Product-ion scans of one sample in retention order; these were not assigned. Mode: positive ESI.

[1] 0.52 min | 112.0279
strong (>30%): 93.021 99.022 112.029
medium (5-30%): 81.010 83.994 84.014 90.014 97.025 102.023 103.022

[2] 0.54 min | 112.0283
strong (>30%): 84.016 93.021 99.021 112.029
medium (5-30%): 75.010 102.025
weak (<5%): 94.021 98.009 106.027 108.021

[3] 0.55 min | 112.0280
strong (>30%): 93.021 112.029
medium (5-30%): 75.012 84.016 90.016 97.019 99.020
weak (<5%): 96.079 102.026 108.024

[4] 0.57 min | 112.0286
strong (>30%): 93.020 112.029
medium (5-30%): 84.016 90.018 99.019
weak (<5%): 75.011 95.083 97.023 103.024

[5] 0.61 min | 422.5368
strong (>30%): 111.150 167.026 267.943 377.017
medium (5-30%): 149.019 191.021 274.989 341.778 350.037 390.037

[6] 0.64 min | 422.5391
strong (>30%): 131.000 149.014 167.024 247.931 351.965 377.014
medium (5-30%): 168.988 265.019 287.949 386.020

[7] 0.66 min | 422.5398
strong (>30%): 149.013 296.027 377.020 386.017
medium (5-30%): 86.975 130.999 143.987 208.858 320.359 349.006

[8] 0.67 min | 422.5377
strong (>30%): 131.003 167.026 245.941 247.938 349.027 376.714 376.753 377.017 386.023 397.022

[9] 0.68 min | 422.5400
strong (>30%): 86.976 130.998 149.013 185.035 223.052 245.930 247.933 272.913 377.017 415.965

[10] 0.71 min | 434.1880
strong (>30%): 434.191
medium (5-30%): 169.098 183.123 219.098 234.074 251.898 301.162 392.176 397.007 431.258

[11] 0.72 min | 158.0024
strong (>30%): 112.028 121.035
medium (5-30%): 84.013 93.023 102.025 106.029 112.061 115.954 125.003 158.005

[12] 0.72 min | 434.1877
strong (>30%): 434.194
medium (5-30%): 112.109 169.102 188.076 238.151 257.204 272.152 323.154 357.241 359.903

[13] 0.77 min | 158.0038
strong (>30%): 112.029
medium (5-30%): 84.015 86.920 99.021 103.025 106.991 112.076 121.034 125.003 130.025

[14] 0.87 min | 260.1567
strong (>30%): 131.003 149.013 167.023 223.049
medium (5-30%): 130.085 149.137 166.980 184.985 186.990 203.002

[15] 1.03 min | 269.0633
strong (>30%): 131.002 167.023 177.007 195.018
medium (5-30%): 86.977 98.974 110.072 149.013 178.012 233.912

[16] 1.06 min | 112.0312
strong (>30%): 93.021 112.030
medium (5-30%): 75.010 83.979 84.016 85.014 86.975 99.022 102.026
weak (<5%): 106.031

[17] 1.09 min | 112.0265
strong (>30%): 93.021 99.021 112.026
medium (5-30%): 75.011 84.016 90.000 90.016 103.022 106.028 108.025

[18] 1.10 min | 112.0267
strong (>30%): 84.016 93.021 99.022 112.029
medium (5-30%): 75.010 90.014 90.953 94.019 106.029
weak (<5%): 89.002

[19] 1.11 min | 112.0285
strong (>30%): 93.021 99.021 112.028
medium (5-30%): 75.011 84.015 90.014 97.009 97.024
weak (<5%): 85.015 100.989

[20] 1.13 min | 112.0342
strong (>30%): 84.017 93.020 99.020
medium (5-30%): 75.010 80.006 87.986 90.015 94.019 109.019
weak (<5%): 90.034

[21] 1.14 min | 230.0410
strong (>30%): 136.929 154.980 163.944 199.003 205.994 207.011 209.060 211.002
medium (5-30%): 174.981 210.986

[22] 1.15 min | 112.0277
strong (>30%): 93.020 99.020 112.029
medium (5-30%): 75.011 84.016 88.017 90.016 97.022
weak (<5%): 75.047 81.011

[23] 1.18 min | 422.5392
strong (>30%): 131.001 149.011 167.016 246.918 334.913 337.267 377.022 377.427 392.996 397.029

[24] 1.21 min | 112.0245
strong (>30%): 84.016 93.021 99.020
medium (5-30%): 75.011 90.016 92.991 97.072 98.006 103.019 106.026

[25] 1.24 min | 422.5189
strong (>30%): 131.002 149.013 169.021 302.037 307.990 313.935 377.013
medium (5-30%): 211.186 248.918 393.967

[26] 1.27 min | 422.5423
strong (>30%): 131.001 149.010 377.017 413.975
medium (5-30%): 167.020 247.927 277.066 298.000 386.025 390.008

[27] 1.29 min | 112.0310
strong (>30%): 84.016 93.020 112.028
medium (5-30%): 78.100 83.037 85.017 86.868 99.020 101.944 106.027

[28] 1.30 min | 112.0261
strong (>30%): 93.021 112.028
medium (5-30%): 84.018 99.021 106.026
weak (<5%): 103.025

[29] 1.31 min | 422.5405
strong (>30%): 131.003 149.015 377.014
medium (5-30%): 116.988 150.014 167.018 256.131 288.963 381.912 386.017

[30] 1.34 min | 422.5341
strong (>30%): 131.002 167.022 244.922 245.943 269.934 377.014 386.025
medium (5-30%): 194.974 237.925 282.977

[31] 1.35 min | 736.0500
strong (>30%): 644.012
medium (5-30%): 115.036 130.999 149.013 377.024 602.023 622.029 623.034 643.874 645.010

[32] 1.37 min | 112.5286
strong (>30%): 93.020 99.021
medium (5-30%): 74.975 81.010 84.015 90.014 94.023 106.030 108.029

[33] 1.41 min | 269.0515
strong (>30%): 131.002 177.008
medium (5-30%): 156.979 167.022 169.045 185.027 195.020 223.052 250.064 269.052

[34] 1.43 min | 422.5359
strong (>30%): 149.011 167.021 377.019
medium (5-30%): 131.000 288.934 308.689 331.931 376.455 385.202 397.029

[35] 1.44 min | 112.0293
strong (>30%): 93.021 99.021 112.028
medium (5-30%): 75.009 84.017 90.015 102.027 106.023
weak (<5%): 103.024 107.037

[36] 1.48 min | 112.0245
strong (>30%): 84.016 93.021 99.020 112.028
medium (5-30%): 90.016 102.027
weak (<5%): 75.011 86.974 97.015 107.014

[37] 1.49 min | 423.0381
strong (>30%): 149.014 377.023
medium (5-30%): 131.002 227.929 243.082 245.939 271.930 288.077 376.770 397.032

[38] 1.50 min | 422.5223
strong (>30%): 112.991 130.998 149.010 151.009 166.980 287.950 355.053 377.028 378.019 386.020

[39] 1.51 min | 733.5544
strong (>30%): 622.025 644.007
medium (5-30%): 115.034 149.019 291.934 301.289 377.017 386.023 446.835 645.006

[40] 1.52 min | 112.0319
strong (>30%): 84.015 93.020 99.020 112.030
medium (5-30%): 75.010 75.046 90.012
weak (<5%): 90.947

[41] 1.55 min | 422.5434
strong (>30%): 131.000 149.010 167.024 377.020
medium (5-30%): 132.000 206.963 245.936 303.036 356.436 376.948

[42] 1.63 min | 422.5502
strong (>30%): 131.003 149.011 167.021 376.461 376.754
medium (5-30%): 86.977 291.947 311.947 377.027 418.111

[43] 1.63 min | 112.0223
strong (>30%): 84.014 93.021 99.020
medium (5-30%): 75.010 75.039 86.976 90.018 97.024 100.035 108.029

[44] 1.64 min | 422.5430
strong (>30%): 131.001 149.013 167.023 377.019 397.025
medium (5-30%): 206.970 218.872 243.939 351.791 376.041

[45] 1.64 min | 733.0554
strong (>30%): 622.027 644.016
medium (5-30%): 149.009 290.930 294.921 359.212 377.016 621.863 644.991 645.027

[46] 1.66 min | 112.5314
strong (>30%): 84.016 90.016 93.021 99.022
medium (5-30%): 93.054 97.024 100.016 100.947 106.029 108.960

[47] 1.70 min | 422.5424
strong (>30%): 149.014 377.009 386.029
medium (5-30%): 112.993 125.993 131.002 138.078 269.944 271.935 385.469

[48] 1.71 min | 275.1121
strong (>30%): 275.110
medium (5-30%): 131.001 146.047 158.093 182.952 198.983 230.125 237.021 255.018 259.112

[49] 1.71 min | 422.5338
strong (>30%): 131.001 149.014 151.020 167.023 229.926 243.938 287.959 333.946 376.787 377.028

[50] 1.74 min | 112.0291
strong (>30%): 93.021 99.022 112.029
medium (5-30%): 75.010 82.981 84.016 90.017 94.020 102.027 106.027

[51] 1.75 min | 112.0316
strong (>30%): 93.021 99.020 112.029
medium (5-30%): 75.010 82.980 84.016 90.016 102.026 106.027
weak (<5%): 81.009

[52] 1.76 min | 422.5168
strong (>30%): 149.010 167.021 182.105 237.954 257.913 329.960 377.020 386.027 396.996 415.968

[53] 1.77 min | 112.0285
strong (>30%): 93.021 99.020 112.029
medium (5-30%): 75.011 81.011 84.015 90.016 100.014 103.030 108.029

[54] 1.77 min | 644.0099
strong (>30%): 644.014
medium (5-30%): 349.056 413.975 415.351 436.929 596.184 602.023
weak (<5%): 150.101 261.018 513.353

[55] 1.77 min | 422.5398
strong (>30%): 149.011 167.027 245.936 247.937 377.011
medium (5-30%): 290.261 305.095 345.061 376.436 386.032

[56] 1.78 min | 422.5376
strong (>30%): 131.002 149.012 167.020 377.013 386.021
medium (5-30%): 100.990 165.193 254.931 377.725 414.961

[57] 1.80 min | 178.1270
strong (>30%): 119.048 131.002 149.011 167.020
medium (5-30%): 112.995 117.073 121.099 132.005 162.997

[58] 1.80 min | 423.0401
strong (>30%): 140.071 167.023 212.917 257.130 270.969 305.296 358.001 360.296 377.019 381.025

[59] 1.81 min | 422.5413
strong (>30%): 131.001 149.011 167.028 247.934 269.932 377.018 385.473
medium (5-30%): 237.118 311.955 376.429

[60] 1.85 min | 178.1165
strong (>30%): 93.019 119.049 131.007 149.009
medium (5-30%): 92.057 100.991 108.913 137.019 150.012 169.965

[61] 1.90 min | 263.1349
strong (>30%): 261.130
medium (5-30%): 84.083 157.006 224.048 263.136
weak (<5%): 97.028 149.010

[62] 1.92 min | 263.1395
strong (>30%): 261.130
medium (5-30%): 83.053 132.041 148.997 167.017 216.051 228.049
weak (<5%): 80.950 131.004 220.931

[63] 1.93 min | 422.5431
strong (>30%): 131.004 149.014 167.024 377.020 378.022
medium (5-30%): 226.019 254.973 295.139 386.023 413.970

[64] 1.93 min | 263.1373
strong (>30%): 261.131
medium (5-30%): 166.964 174.046 188.871 200.100 220.939 263.138
weak (<5%): 169.105 223.059 251.899

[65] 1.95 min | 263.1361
strong (>30%): 261.130 263.139
medium (5-30%): 131.004 136.933 224.202
weak (<5%): 179.078 180.053 180.898 224.050 244.098

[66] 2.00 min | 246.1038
strong (>30%): 146.066 151.011 156.083 188.072 214.939 222.042 236.005 239.189 246.104
medium (5-30%): 196.985

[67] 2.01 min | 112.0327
strong (>30%): 84.015 93.020 99.022
medium (5-30%): 74.998 75.009 82.982 90.016 91.016 102.026 107.012

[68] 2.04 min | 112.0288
strong (>30%): 93.021 99.021 112.028
medium (5-30%): 75.012 84.015 90.014 102.027
weak (<5%): 75.044 88.006 107.035

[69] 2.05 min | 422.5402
strong (>30%): 131.001 149.012 377.019 386.021
medium (5-30%): 167.021 207.920 351.034 353.960 375.777 376.083

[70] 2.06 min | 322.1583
strong (>30%): 303.143 322.156
medium (5-30%): 148.072 156.999 229.019 230.033 238.062 246.988 302.126 304.138

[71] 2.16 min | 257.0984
strong (>30%): 257.100
medium (5-30%): 125.040 166.975 167.029 184.990 203.000 211.109 213.115 223.044 228.184

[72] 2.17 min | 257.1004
strong (>30%): 257.099
medium (5-30%): 120.085 167.023 181.100 184.995 203.001 223.055 227.083 238.132
weak (<5%): 131.004

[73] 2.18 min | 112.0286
strong (>30%): 84.015 93.021 99.021 112.029
medium (5-30%): 75.009 100.025 104.026 106.029
weak (<5%): 88.952

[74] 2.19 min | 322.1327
strong (>30%): 320.138
medium (5-30%): 136.931 175.056 201.048 246.979 257.122 262.140 277.099 302.097 303.171

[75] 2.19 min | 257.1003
strong (>30%): 257.099
medium (5-30%): 107.084 131.001 149.014 156.973 223.045 235.050 237.965 238.032 239.098

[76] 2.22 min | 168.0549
strong (>30%): 168.053
medium (5-30%): 84.962 97.065 104.030 116.969 126.050 127.010 139.049 143.989 155.050

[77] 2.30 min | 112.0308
strong (>30%): 93.021 99.021 112.028
medium (5-30%): 82.983 84.015 90.015 90.948 98.977 106.028 109.019

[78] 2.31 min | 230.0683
strong (>30%): 158.096 214.085
medium (5-30%): 130.063 143.074 144.082 146.060 154.063 167.022 168.082 188.070

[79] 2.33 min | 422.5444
strong (>30%): 149.015 167.023 212.910 244.923 247.943 303.251 331.950 377.025 393.968
medium (5-30%): 306.998

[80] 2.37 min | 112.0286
strong (>30%): 93.021 99.021 112.028
medium (5-30%): 75.011 84.016 90.014
weak (<5%): 81.013 82.984 98.008 107.008

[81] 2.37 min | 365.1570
strong (>30%): 363.162 365.158
medium (5-30%): 305.158
weak (<5%): 126.056 273.126 293.167 307.159

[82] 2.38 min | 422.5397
strong (>30%): 131.000 149.013 167.020 377.019 386.027
medium (5-30%): 128.074 204.969 267.940 355.961 380.019

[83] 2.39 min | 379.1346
strong (>30%): 377.139 379.135
medium (5-30%): 86.097 131.004 167.022 243.203 288.921 316.004 319.136 354.696

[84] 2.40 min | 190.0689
strong (>30%): 190.068
medium (5-30%): 139.050 143.933 148.056 161.065 162.069 168.052 177.003
weak (<5%): 165.979 166.980

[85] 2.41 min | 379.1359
strong (>30%): 377.144 379.133
medium (5-30%): 246.921 319.136 377.221
weak (<5%): 136.087 199.054 217.007 260.076 354.439

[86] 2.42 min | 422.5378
strong (>30%): 131.003
medium (5-30%): 149.013 164.954 167.026 247.933 311.947 377.012 386.024 405.173 415.980

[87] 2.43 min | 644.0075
strong (>30%): 644.009
medium (5-30%): 180.103 247.108 260.981 311.097 344.147 479.045 481.319 535.042 569.009

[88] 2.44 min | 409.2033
strong (>30%): 409.206
medium (5-30%): 110.073 194.087 306.905 315.123 323.909 347.116 391.195 399.016 407.139

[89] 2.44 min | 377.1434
strong (>30%): 377.142
medium (5-30%): 149.011 202.061 234.125 253.113 288.944 319.132 319.982 334.206 358.007

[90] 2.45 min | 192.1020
strong (>30%): 192.103
medium (5-30%): 118.950 123.016 134.059 144.962 146.063 149.086 150.090 164.987 167.976

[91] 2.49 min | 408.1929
strong (>30%): 408.190
medium (5-30%): 171.111 187.061 267.935 291.935 308.683 319.145 363.157 372.129 401.160

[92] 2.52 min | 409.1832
strong (>30%): 407.189 409.183
medium (5-30%): 349.183
weak (<5%): 207.883 271.033 306.912 319.148 333.010 337.034 350.184

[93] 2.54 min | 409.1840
strong (>30%): 407.189
medium (5-30%): 349.183 409.187
weak (<5%): 350.186

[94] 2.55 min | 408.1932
strong (>30%): 349.184 408.192
medium (5-30%): 350.189

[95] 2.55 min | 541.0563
strong (>30%): 156.012 271.033
medium (5-30%): 157.014 272.034 529.160
weak (<5%): 151.010 158.008 273.022 293.016 537.677

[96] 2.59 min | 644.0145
strong (>30%): 644.014
medium (5-30%): 284.107 342.191 459.224 481.276 521.906 550.155 622.035 641.254 642.246

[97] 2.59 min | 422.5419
strong (>30%): 149.012 377.022
medium (5-30%): 131.001 167.022 246.925 257.939 297.982 364.186 393.968 397.026

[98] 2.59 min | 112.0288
strong (>30%): 84.015 93.021 99.022 112.029
medium (5-30%): 75.012 88.018 90.020 102.032 102.100 106.030

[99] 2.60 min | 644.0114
strong (>30%): 644.013
medium (5-30%): 130.088 357.386 453.207 495.963 497.537 506.054 588.774 597.164 608.768

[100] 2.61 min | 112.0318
strong (>30%): 93.020 99.020 112.029
medium (5-30%): 75.009 75.020 84.014 94.024 97.027 100.992 102.025

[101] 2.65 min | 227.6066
strong (>30%): 161.064 183.081 205.091
medium (5-30%): 79.051 139.050 152.063 163.029 174.077 207.049 209.062

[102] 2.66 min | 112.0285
strong (>30%): 84.017 93.020 99.022 112.029
medium (5-30%): 75.010 90.018 98.009 102.025 103.022
weak (<5%): 96.010

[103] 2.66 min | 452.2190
strong (>30%): 393.211 452.219
medium (5-30%): 394.211

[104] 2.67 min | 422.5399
strong (>30%): 130.998 149.011 167.021 223.049 297.068 376.934 377.015 397.028
medium (5-30%): 86.975 376.458

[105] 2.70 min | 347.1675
strong (>30%): 347.169
medium (5-30%): 144.108 161.076 166.982 187.150 204.086 238.009 251.126 327.184 345.152

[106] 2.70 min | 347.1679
strong (>30%): 347.167
medium (5-30%): 98.097 127.093 201.127 250.025 265.017 272.174 290.091 292.118 305.129

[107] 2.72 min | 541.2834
strong (>30%): 541.286
medium (5-30%): 266.923 317.083 385.008 429.457 435.219 437.226 452.983 523.272 539.273

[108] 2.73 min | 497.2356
strong (>30%): 495.242 497.236
weak (<5%): 169.021 233.066 295.105 393.205 419.216 451.214 494.282 495.137

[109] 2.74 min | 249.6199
strong (>30%): 163.028 227.104 233.071
medium (5-30%): 161.065 174.066 183.081 189.043 205.090 207.054 225.063

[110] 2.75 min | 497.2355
strong (>30%): 495.243 497.237
medium (5-30%): 437.235
weak (<5%): 169.020 302.932 438.252

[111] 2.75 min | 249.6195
strong (>30%): 161.067 189.042 205.091 207.053 227.105
medium (5-30%): 139.053 163.029 174.074 181.037 233.068

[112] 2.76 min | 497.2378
strong (>30%): 495.241
medium (5-30%): 437.237 497.238
weak (<5%): 438.240

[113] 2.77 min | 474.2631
strong (>30%): 89.060 133.086 459.280
medium (5-30%): 87.043 103.040 175.098 177.112 221.141 235.117 460.285

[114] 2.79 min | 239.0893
strong (>30%): 239.089
medium (5-30%): 113.947 117.048 131.003 155.975 163.980 175.993 177.991 188.070 225.042

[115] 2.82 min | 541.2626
strong (>30%): 539.268 541.262
weak (<5%): 155.074 241.293 323.016 341.121 415.014 436.182 466.003 539.163

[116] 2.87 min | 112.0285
strong (>30%): 84.017 90.017 93.020 99.022 112.029
medium (5-30%): 81.010 82.982 84.109 103.025 106.015

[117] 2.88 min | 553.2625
strong (>30%): 275.109 358.121 495.247 499.226 550.264
medium (5-30%): 86.913 138.092 184.990 327.987 432.980

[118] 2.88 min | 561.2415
strong (>30%): 561.247
medium (5-30%): 195.121 235.111 248.036 261.073 261.104 314.116 415.934 489.033 559.161

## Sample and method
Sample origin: Homo sapiens
Acquired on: maXis impact HD
Extract: 90% ethanol-water
Method: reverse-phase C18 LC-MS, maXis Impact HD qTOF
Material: stool (fecal swab)
Data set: American Gut Phase 1 - Metabolomics
